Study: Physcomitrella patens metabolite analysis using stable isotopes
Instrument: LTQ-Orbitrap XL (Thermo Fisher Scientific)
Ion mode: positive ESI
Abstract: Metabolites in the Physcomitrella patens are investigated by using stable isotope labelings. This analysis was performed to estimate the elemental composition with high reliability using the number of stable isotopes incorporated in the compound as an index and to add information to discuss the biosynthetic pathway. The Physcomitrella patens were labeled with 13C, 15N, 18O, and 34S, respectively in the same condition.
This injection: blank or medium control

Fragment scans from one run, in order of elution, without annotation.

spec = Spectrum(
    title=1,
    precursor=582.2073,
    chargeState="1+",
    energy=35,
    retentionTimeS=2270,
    peaks=[(223.0115, 4.6), (355.0498, 10.8), (356.1016, 2.7), (370.9412, 100.0), (372.0468, 17.3), (444.8961, 2.0), (518.8674, 11.5), (536.4999, 2.1)]
)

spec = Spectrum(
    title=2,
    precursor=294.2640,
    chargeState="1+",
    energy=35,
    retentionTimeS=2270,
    peaks=[(249.0962, 100.0)]
)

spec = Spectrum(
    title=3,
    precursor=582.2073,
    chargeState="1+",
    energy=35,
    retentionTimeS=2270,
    peaks=[(223.1322, 6.0), (355.3344, 10.1), (356.1782, 7.0), (370.9653, 41.9), (371.9120, 100.0), (446.0131, 6.1), (518.7390, 2.6), (519.7685, 15.6), (537.3177, 3.1)]
)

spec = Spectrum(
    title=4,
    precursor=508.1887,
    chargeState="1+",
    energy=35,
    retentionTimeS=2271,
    peaks=[(149.0898, 10.5), (207.0430, 4.9), (223.1030, 33.4), (240.2360, 2.8), (281.2271, 10.0), (297.0841, 44.0), (354.9515, 3.3), (371.0770, 87.1), (427.3378, 3.4), (428.9603, 5.0), (444.4214, 13.7), (445.0742, 100.0), (460.2328, 2.2), (462.1786, 74.2), (462.8098, 60.6), (489.5118, 2.3), (490.3740, 3.9), (491.1357, 2.4)]
)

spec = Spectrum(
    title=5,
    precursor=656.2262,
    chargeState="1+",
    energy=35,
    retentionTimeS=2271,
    peaks=[(207.2387, 11.4), (223.1966, 21.0), (224.9855, 2.7), (267.1130, 13.3), (280.9987, 5.2), (341.2255, 4.1), (355.0736, 71.6), (370.8932, 100.0), (429.1015, 4.3), (444.2578, 6.8), (445.0914, 34.7), (575.3808, 2.6), (591.9121, 3.0), (592.8846, 8.0), (614.6152, 2.1), (637.7476, 2.8), (638.5157, 7.9)]
)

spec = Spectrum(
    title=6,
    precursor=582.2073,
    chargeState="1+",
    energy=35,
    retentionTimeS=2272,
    peaks=[(207.1730, 2.3), (223.1383, 3.3), (281.2022, 2.4), (296.9398, 2.8), (355.1041, 12.2), (370.3673, 4.8), (370.9905, 100.0), (371.9050, 18.6), (444.9531, 2.5), (518.3997, 3.3), (519.0385, 11.3), (536.2399, 3.1)]
)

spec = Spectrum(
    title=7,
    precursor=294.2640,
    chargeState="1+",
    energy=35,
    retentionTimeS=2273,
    peaks=[(249.0505, 100.0)]
)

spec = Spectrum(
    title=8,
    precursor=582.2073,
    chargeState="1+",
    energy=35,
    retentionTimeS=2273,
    peaks=[(223.1331, 3.0), (224.1284, 2.1), (355.0838, 11.7), (356.1246, 15.0), (370.9026, 42.5), (372.0235, 100.0), (519.2508, 7.9), (520.0295, 11.4), (536.4291, 2.1), (537.2512, 2.6), (541.0645, 2.0)]
)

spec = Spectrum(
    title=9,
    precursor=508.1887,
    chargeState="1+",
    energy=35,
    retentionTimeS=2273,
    peaks=[(167.0022, 10.4), (207.0161, 5.6), (223.0302, 21.5), (240.2014, 3.7), (281.2056, 6.2), (296.9755, 38.5), (354.9582, 2.1), (370.9827, 66.8), (426.9791, 3.7), (444.4026, 14.9), (445.0036, 91.4), (461.7076, 15.7), (462.7164, 100.0), (473.0844, 2.5), (488.2832, 2.3), (489.3544, 5.5)]
)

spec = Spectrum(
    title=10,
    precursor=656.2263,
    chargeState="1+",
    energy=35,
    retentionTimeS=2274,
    peaks=[(207.0258, 10.8), (223.0808, 27.1), (249.1062, 3.7), (250.9241, 2.8), (267.1682, 12.2), (281.0494, 9.7), (284.8529, 2.8), (296.9035, 5.4), (341.2462, 3.0), (355.1110, 75.1), (371.1166, 100.0), (429.1163, 8.1), (435.2101, 3.0), (445.0410, 63.1), (591.4478, 4.6), (592.8185, 29.8), (611.1964, 4.6), (650.2105, 5.1)]
)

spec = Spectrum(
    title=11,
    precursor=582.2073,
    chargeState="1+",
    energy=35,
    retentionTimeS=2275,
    peaks=[(207.1308, 2.0), (223.1216, 3.9), (355.0968, 11.2), (356.1583, 3.1), (370.9234, 100.0), (372.0643, 14.2), (444.9942, 2.2), (518.9309, 11.0), (519.9144, 2.7)]
)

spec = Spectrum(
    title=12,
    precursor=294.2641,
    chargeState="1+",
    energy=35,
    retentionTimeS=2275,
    peaks=[(249.1138, 100.0)]
)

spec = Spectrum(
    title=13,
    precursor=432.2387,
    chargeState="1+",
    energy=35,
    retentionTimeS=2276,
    peaks=[(267.0421, 4.0), (281.0273, 5.4), (344.0311, 3.2), (369.1090, 7.8), (387.1026, 100.0)]
)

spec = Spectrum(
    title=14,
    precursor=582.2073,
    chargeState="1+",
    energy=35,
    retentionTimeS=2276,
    peaks=[(224.1931, 3.5), (355.1329, 11.0), (356.1777, 21.7), (370.9756, 56.4), (372.0251, 100.0), (519.4620, 8.9), (520.0764, 9.2), (537.0652, 2.7)]
)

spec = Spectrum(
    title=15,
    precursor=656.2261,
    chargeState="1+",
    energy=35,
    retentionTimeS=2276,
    peaks=[(191.1026, 3.5), (207.1317, 10.2), (223.0757, 15.5), (267.1824, 9.5), (281.0884, 3.4), (297.0398, 7.3), (355.1160, 55.6), (371.0435, 100.0), (429.1971, 10.1), (445.0345, 40.9), (576.8131, 3.3), (592.8716, 16.3), (620.0936, 3.2), (637.9418, 2.3), (638.6694, 3.9)]
)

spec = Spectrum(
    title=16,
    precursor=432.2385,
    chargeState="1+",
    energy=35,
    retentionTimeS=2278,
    peaks=[(267.1055, 2.7), (281.0264, 4.6), (343.0815, 4.1), (369.1081, 5.1), (387.1306, 100.0), (388.0792, 6.3)]
)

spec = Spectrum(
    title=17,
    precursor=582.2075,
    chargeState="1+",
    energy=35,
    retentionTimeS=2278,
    peaks=[(207.0160, 2.2), (223.1471, 5.7), (281.1484, 2.1), (355.1323, 13.7), (371.0023, 100.0), (518.8719, 12.2)]
)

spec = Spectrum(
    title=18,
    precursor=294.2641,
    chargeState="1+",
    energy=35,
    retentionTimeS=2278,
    peaks=[(173.1201, 2.3), (249.0742, 100.0)]
)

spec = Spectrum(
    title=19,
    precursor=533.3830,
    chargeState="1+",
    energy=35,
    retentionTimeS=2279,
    peaks=[(376.3987, 2.0), (408.3337, 44.3), (431.1192, 2.0), (432.3632, 4.6), (470.0887, 2.0), (487.3375, 25.7), (487.9974, 100.0), (515.7293, 2.5)]
)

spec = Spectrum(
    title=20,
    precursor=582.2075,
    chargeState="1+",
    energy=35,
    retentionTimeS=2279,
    peaks=[(223.2801, 3.3), (224.1818, 3.4), (281.2373, 2.0), (282.1947, 3.3), (298.1765, 3.5), (355.2184, 6.4), (356.2473, 10.7), (371.0894, 49.9), (371.9752, 100.0), (504.0416, 2.1), (519.3082, 6.7), (520.0032, 12.3), (537.0725, 4.6)]
)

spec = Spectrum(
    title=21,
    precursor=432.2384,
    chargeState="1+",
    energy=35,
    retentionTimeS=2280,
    peaks=[(267.0997, 3.1), (281.1659, 3.8), (343.0685, 4.5), (369.2085, 4.6), (387.0413, 100.0), (388.1509, 5.4)]
)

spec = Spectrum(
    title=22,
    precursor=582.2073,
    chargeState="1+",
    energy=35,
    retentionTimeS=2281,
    peaks=[(223.1581, 4.7), (281.1202, 2.2), (355.1757, 16.6), (370.9487, 100.0), (518.8749, 13.0)]
)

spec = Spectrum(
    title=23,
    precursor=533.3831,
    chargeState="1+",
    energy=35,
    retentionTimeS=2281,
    peaks=[(408.2992, 57.2), (431.2313, 3.0), (432.3320, 2.5), (486.4872, 9.9), (487.3456, 17.2), (488.0621, 100.0), (514.7597, 3.2), (516.4810, 2.1)]
)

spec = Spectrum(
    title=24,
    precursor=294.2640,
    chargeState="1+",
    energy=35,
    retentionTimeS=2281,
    peaks=[(249.1037, 100.0)]
)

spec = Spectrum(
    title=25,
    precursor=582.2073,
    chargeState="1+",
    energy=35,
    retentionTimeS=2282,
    peaks=[(223.2430, 3.5), (224.1693, 2.2), (281.1648, 4.1), (355.0921, 11.2), (356.1582, 13.7), (370.9858, 68.5), (371.9490, 100.0), (445.9128, 3.1), (504.0106, 2.5), (519.4348, 10.8), (520.0596, 13.5), (537.1409, 3.6), (565.2051, 2.2)]
)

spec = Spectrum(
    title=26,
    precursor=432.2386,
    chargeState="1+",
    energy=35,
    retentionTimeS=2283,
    peaks=[(267.0079, 5.0), (281.1548, 4.3), (343.1675, 4.5), (369.2393, 7.6), (387.1497, 100.0), (388.0420, 7.1), (390.1641, 2.7)]
)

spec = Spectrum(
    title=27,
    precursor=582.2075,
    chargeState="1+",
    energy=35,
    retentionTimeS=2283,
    peaks=[(223.1398, 4.1), (267.0857, 2.1), (281.1324, 3.1), (355.1509, 13.5), (370.9304, 100.0), (518.8320, 9.2), (536.0469, 2.3)]
)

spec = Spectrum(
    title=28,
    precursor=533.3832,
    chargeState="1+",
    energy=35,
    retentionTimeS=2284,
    peaks=[(408.2997, 57.4), (486.4995, 5.5), (487.3149, 18.2), (487.9301, 100.0)]
)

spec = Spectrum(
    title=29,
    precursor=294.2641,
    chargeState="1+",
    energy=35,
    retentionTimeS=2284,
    peaks=[(249.0834, 100.0), (277.3163, 2.2)]
)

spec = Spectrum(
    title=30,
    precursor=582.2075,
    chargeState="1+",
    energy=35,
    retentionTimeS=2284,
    peaks=[(223.0718, 4.1), (224.1918, 4.7), (281.0587, 2.2), (355.1562, 10.6), (356.0699, 15.0), (370.9362, 48.8), (371.9138, 100.0), (445.8642, 2.2), (519.1083, 5.3), (519.9656, 15.9), (536.6916, 2.2)]
)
